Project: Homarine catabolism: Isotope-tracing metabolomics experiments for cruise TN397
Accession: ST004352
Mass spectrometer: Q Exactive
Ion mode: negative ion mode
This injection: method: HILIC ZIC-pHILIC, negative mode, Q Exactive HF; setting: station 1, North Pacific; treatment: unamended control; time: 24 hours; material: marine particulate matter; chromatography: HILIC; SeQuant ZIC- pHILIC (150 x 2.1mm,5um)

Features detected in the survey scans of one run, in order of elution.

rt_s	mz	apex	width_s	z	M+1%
5	96.9763	4.7e5	3	-	-
5	99.9247	1.5e5	7	-	-
5	63.9914	1.3e5	7	-	-
5	127.0504	5.8e5	3	-	-
5	150.0665	5.8e5	4	-	-
5	149.0461	5.5e5	3	-	-
5	175.0619	5.4e5	3	-	-
5	110.0237	5.1e5	5	-	-
5	100.0393	5.1e5	4	-	-
5	120.0193	4.9e5	3	-	-
5	67.0290	4.8e5	3	-	-
5	146.0352	4.8e5	4	-	-
5	133.0398	4.7e5	3	-	-
5	161.0461	4.6e5	3	-	-
5	84.0192	4.5e5	5	-	-
5	98.0349	4.5e5	3	-	-
5	89.0134	4.2e5	4	-	-
5	116.0244	4.1e5	3	-	-
5	85.0396	4.0e5	4	-	-
5	112.0394	4.0e5	3	-	-
5	88.0029	3.9e5	6	-	-
5	135.0303	3.9e5	3	-	-
5	162.0666	3.8e5	4	-	-
5	112.9982	3.8e5	6	-	-
5	178.0617	3.7e5	3	-	-
5	126.0299	3.7e5	5	-	-
5	160.0509	3.6e5	3	-	-
5	101.0233	3.5e5	4	-	-
5	102.0186	3.5e5	3	-	-
5	112.0030	3.5e5	4	-	-
5	129.0297	3.3e5	3	-	-
5	138.0664	3.3e5	5	-	-
5	87.0189	3.3e5	5	-	-
5	101.0346	3.3e5	5	-	-
5	127.0139	3.2e5	5	-	-
5	151.0505	3.1e5	3	-	-
5	189.0776	3.0e5	4	-	-
5	115.0390	2.9e5	5	-	-
5	137.0460	2.9e5	4	-	-
5	126.0187	2.9e5	6	-	-
5	187.0620	2.8e5	3	-	-
5	128.0344	2.8e5	5	-	-
5	104.0244	2.8e5	4	-	-
5	173.0462	2.8e5	4	-	-
5	135.0555	2.7e5	3	-	-
5	79.0290	2.6e5	5	-	-
5	116.0343	2.3e5	3	-	-
5	89.0233	2.2e5	9	-	-
5	115.0503	2.1e5	5	-	-
5	112.0506	1.9e5	3	-	-
5	115.0026	1.9e5	7	-	-
5	151.0618	1.7e5	5	-	-
5	202.0731	1.5e5	3	-	-
5	201.0778	1.5e5	4	-	-
5	112.0143	1.3e5	5	-	-
5	129.0548	1.3e5	11	-	-
5	103.0026	1.2e5	5	-	-
5	142.0402	1.1e5	10	-	-
5	128.0093	9.2e4	7	-	-
5	142.0502	6.5e4	6	-	-
6	174.0666	1.4e5	5	-	-
6	188.0574	1.1e5	5	-	-
6	140.9647	1.0e5	5	-	-
6	204.0888	9.8e4	8	-	-
6	117.0448	9.0e4	10	-	-
6	147.0556	7.3e4	8	-	-
6	61.0097	6.0e4	5	-	-
8	136.9392	2.6e5	4	-	-
8	136.8908	7.3e4	17	-	-
8	165.0186	5.7e4	11	-	-
8	61.0036	5.4e4	6	-	-
8	124.0869	3.1e5	4	-	-
8	121.0286	1.9e5	15	-	-
8	134.8937	1.8e5	15	-	-
8	136.9906	5.2e4	5	-	-
9	62.9842	5.8e4	10	-	-
10	100.9845	3.3e5	75	-	-
10	98.9634	2.6e5	72	-	-
10	117.0181	2.5e5	13	-	-
10	61.9981	1.4e5	74	-	-
11	61.0175	5.2e5	10	-	-
12	186.0780	2.9e5	37	-	-
12	216.9093	2.8e5	72	-	-
12	185.0827	1.1e5	26	-	-
12	191.0935	7.7e4	14	-	-
12	187.0733	7.2e4	39	-	-
12	203.0934	6.3e4	12	-	-
12	176.0822	5.8e4	9	-	-
12	176.0571	5.0e4	5	-	-
13	308.0483	1.2e5	81	-	-
13	213.0891	8.2e4	10	-	-
14	68.0243	8.5e4	21	-	-
14	238.8915	7.1e4	21	-	-
15	158.9338	1.9e5	20	-	-
15	122.9666	6.8e4	42	-	-
16	121.0590	5.8e4	39	-	-
16	224.9064	5.0e4	5	-	-
17	114.9351	9.7e4	12	-	-
17	211.0735	6.3e4	7	-	-
17	238.1275	5.5e4	8	-	-
17	139.0616	4.5e4	8	-	-
17	281.2490	4.2e4	7	-	-
18	166.9568	6.8e4	11	-	-
19	61.0010	5.3e5	25	-	-
19	80.0107	1.7e5	82	-	-
19	170.0466	4.9e4	6	-	-
19	239.1130	4.6e4	15	-	-
19	120.9368	4.6e4	20	-	-
20	95.9750	7.7e4	33	-	-
20	248.7663	5.7e4	16	-	-
20	157.0114	5.3e4	13	-	-
20	115.0139	5.0e4	9	-	-
20	260.8732	4.2e4	8	-	-
20	256.2365	1.5e5	17	-	-
20	97.0092	8.3e4	19	-	-
20	249.1780	5.0e4	12	-	-
23	61.0175	3.3e5	3	-	-
23	61.1154	2.6e5	28	-	-
23	213.0733	8.2e4	6	-	-
23	96.0444	5.5e4	11	-	-
23	109.9410	5.3e4	12	-	-
23	248.9026	4.4e4	7	-	-
23	97.9584	2.5e5	83	-	-
23	123.0666	1.9e5	11	-	-
23	179.0568	7.5e4	11	-	-
23	169.0513	6.9e4	18	-	-
23	196.0625	6.8e4	12	-	-
23	199.0734	6.3e4	36	-	-
23	123.0302	5.4e4	10	-	-
23	83.0433	4.9e4	13	-	-
23	237.0892	4.2e4	10	-	-
24	88.0393	3.5e5	31	-	-
24	205.1595	1.5e5	147	-	-
25	114.9351	1.1e5	9	-	-
25	61.0270	1.0e5	47	-	-
25	125.0711	9.7e4	14	-	-
25	94.0035	9.0e4	9	-	-
25	201.0889	6.7e4	23	-	-
25	191.0571	6.1e4	9	-	-
25	108.0444	5.4e4	12	-	-
25	179.0933	4.6e4	7	-	-
26	177.0776	2.2e5	13	-	-
26	135.0667	2.2e5	38	-	-
26	161.0825	1.8e5	9	-	-
26	165.0775	1.2e5	18	-	-
26	94.0400	1.0e5	20	-	-
26	109.0509	9.9e4	25	-	-
26	183.0671	9.8e4	35	-	-
26	213.0891	8.6e4	18	-	-
26	176.0824	6.5e4	14	-	-
26	221.1545	4.9e4	39	-	-
26	230.1048	4.3e4	5	-	-
27	126.0299	6.2e4	12	-	-
27	141.0660	5.0e4	8	-	-
28	61.0175	4.3e5	3	-	-
28	311.1690	6.0e4	22	-	-
29	156.0559	9.6e4	34	-	-
29	146.0544	8.8e4	28	-	-
29	193.0728	6.2e4	11	-	-
29	151.0505	6.2e4	9	-	-
30	222.9698	5.2e4	22	-	-
31	199.1700	9.1e4	32	-	-
31	170.9962	6.4e4	11	-	-
32	166.9566	5.9e4	8	-	-
33	88.9869	8.4e4	51	-	-
33	473.2834	5.1e4	10	-	-
35	144.9746	9.4e4	71	-	-
35	336.8595	4.7e4	6	-	-
35	129.0300	4.6e4	4	-	-
36	206.0465	5.8e4	32	-	-
36	117.0911	5.7e4	19	-	-
36	91.0389	5.2e4	21	-	-
38	122.0350	5.7e5	8	-	-
38	150.0665	4.4e5	24	-	-
38	96.0556	3.8e5	22	-	-
38	157.0513	3.6e5	22	-	-
38	121.0397	2.5e5	7	-	-
38	146.0715	2.2e5	8	-	-
38	149.0461	2.2e5	9	-	-
38	134.0714	2.0e5	43	-	-
38	93.0196	1.3e5	5	-	-
38	94.0035	1.3e5	3	-	-
38	68.0243	8.5e4	19	-	-
38	122.0713	8.5e4	42	-	-
38	147.0304	8.2e4	16	-	-
38	125.0711	8.1e4	8	-	-
38	149.0825	7.5e4	41	-	-
38	93.0277	7.1e4	8	-	-
38	112.0393	7.1e4	18	-	-
38	126.0299	7.1e4	13	-	-
38	196.0625	6.9e4	20	-	-
38	116.0343	6.5e4	16	-	-
38	143.0355	6.5e4	13	-	-
38	176.0573	5.6e4	8	-	-
38	228.0886	5.3e4	6	-	-
38	177.0412	4.5e4	7	-	-
38	200.0574	4.3e4	8	-	-
39	162.0778	2.2e5	8	-	-
39	164.0458	9.0e4	6	-	-
39	204.0886	8.5e4	52	-	-
